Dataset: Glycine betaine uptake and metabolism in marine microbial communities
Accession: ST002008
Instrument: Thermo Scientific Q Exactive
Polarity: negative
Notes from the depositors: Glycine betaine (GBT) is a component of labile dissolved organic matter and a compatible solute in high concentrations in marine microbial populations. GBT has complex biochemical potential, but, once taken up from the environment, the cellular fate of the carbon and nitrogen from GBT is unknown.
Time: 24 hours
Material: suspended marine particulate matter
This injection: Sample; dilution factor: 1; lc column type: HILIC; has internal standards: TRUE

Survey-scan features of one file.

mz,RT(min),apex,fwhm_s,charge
159.0667,2.67,2.6e5,13,-
124.0506,2.67,2.3e5,19,-
99.0189,2.67,2.1e5,18,-
134.0715,2.67,1.7e5,17,-
96.0556,2.67,1.5e5,15,-
187.1334,2.68,6.1e5,3,-
169.0080,2.68,3.4e5,4,-
203.1285,2.68,1.7e5,5,-
111.0189,2.68,1.0e5,8,-
68.0130,2.70,3.4e5,10,-
159.1018,2.70,3.4e5,4,-
143.0704,2.70,3.2e5,3,-
173.0821,2.70,2.6e5,15,-
157.0862,2.70,2.5e5,14,-
187.0970,2.70,1.4e5,24,-
65.9972,2.71,2.2e5,11,-
76.9688,2.71,9.8e4,6,-
178.0266,2.74,3.8e5,8,-
486.9229,2.74,2.7e5,9,-
175.0619,2.74,2.2e5,15,-
122.0349,2.74,1.8e5,7,-
198.0781,2.74,1.7e5,8,-
96.0080,2.74,1.4e5,19,-
189.0775,2.74,1.3e5,17,-
156.9425,2.74,9.4e4,8,-
90.9702,2.76,3.0e5,16,-
180.9574,2.76,1.3e5,12,-
400.8686,2.76,1.0e5,11,-
164.0346,2.78,2.6e5,8,-
102.0549,2.78,1.3e5,11,-
312.1712,2.78,1.2e5,10,-
157.0512,2.79,3.0e5,17,-
228.0187,2.79,2.0e5,8,-
222.9146,2.79,1.3e5,7,-
61.9984,2.81,2.0e5,12,-
440.8601,2.82,7.4e4,10,-
60.9791,2.84,2.5e5,39,-
154.9977,2.84,1.2e5,11,-
92.0494,2.85,1.1e5,8,-
61.0270,2.87,4.1e5,15,-
246.9300,2.87,9.7e4,11,-
162.9593,2.90,4.5e5,118,-
60.9792,2.90,2.9e5,48,-
166.9567,2.90,1.3e5,10,-
138.0188,2.90,1.3e5,18,-
109.9409,2.90,9.7e4,23,-
154.0864,2.92,1.1e5,7,-
121.0285,2.93,5.6e5,52,-
123.0553,2.93,4.0e5,5,-
171.0668,2.93,3.7e5,10,-
121.0509,2.93,3.6e5,7,-
120.0557,2.93,3.5e5,8,-
148.0507,2.93,2.9e5,8,-
133.0510,2.93,2.8e5,8,-
81.0446,2.93,2.8e5,7,-
147.0667,2.93,2.5e5,5,-
173.0825,2.93,1.9e5,14,-
61.0059,2.93,1.7e5,8,-
189.0776,2.93,1.4e5,6,-
146.0239,2.93,1.4e5,8,-
177.0775,2.93,1.3e5,7,-
82.0399,2.95,5.7e5,7,-
145.0510,2.95,5.5e5,8,-
82.0287,2.95,5.4e5,8,-
92.0242,2.95,4.7e5,7,-
68.0130,2.95,4.2e5,7,-
150.0664,2.95,3.8e5,11,-
65.9972,2.95,3.5e5,7,-
111.0553,2.95,3.1e5,7,-
159.0667,2.95,2.6e5,5,-
110.0349,2.95,2.0e5,10,-
125.0347,2.95,2.0e5,7,-
228.0192,2.95,1.8e5,11,-
99.0188,2.95,1.4e5,8,-
100.0393,2.95,1.2e5,34,-
157.0116,2.95,1.1e5,11,-
65.0133,2.96,4.5e5,10,-
105.9348,2.96,1.4e5,46,-
63.9995,2.98,1.6e5,13,-
61.0169,2.99,3.1e5,19,-
80.9156,2.99,1.4e5,19,-
60.9670,3.01,2.6e5,12,-
60.9570,3.01,2.2e5,13,-
227.2015,3.01,1.3e5,27,-
185.0087,3.01,1.2e5,10,-
103.9978,3.03,1.6e5,10,-
61.0108,3.03,1.5e5,16,-
141.0005,3.04,1.4e5,45,-
166.9567,3.04,1.1e5,8,-
118.9258,3.04,9.7e4,16,-
101.0233,3.06,9.6e4,10,-
117.0183,3.07,8.7e4,16,-
60.9745,3.09,1.3e5,12,-
283.6373,3.10,9.1e4,8,-
214.0801,3.12,2.6e5,9,-
128.0343,3.12,8.2e4,6,-
167.0568,3.12,7.6e4,8,-
210.0591,3.14,2.7e5,27,-
147.0667,3.14,1.8e5,9,-
228.0135,3.14,1.6e5,18,-
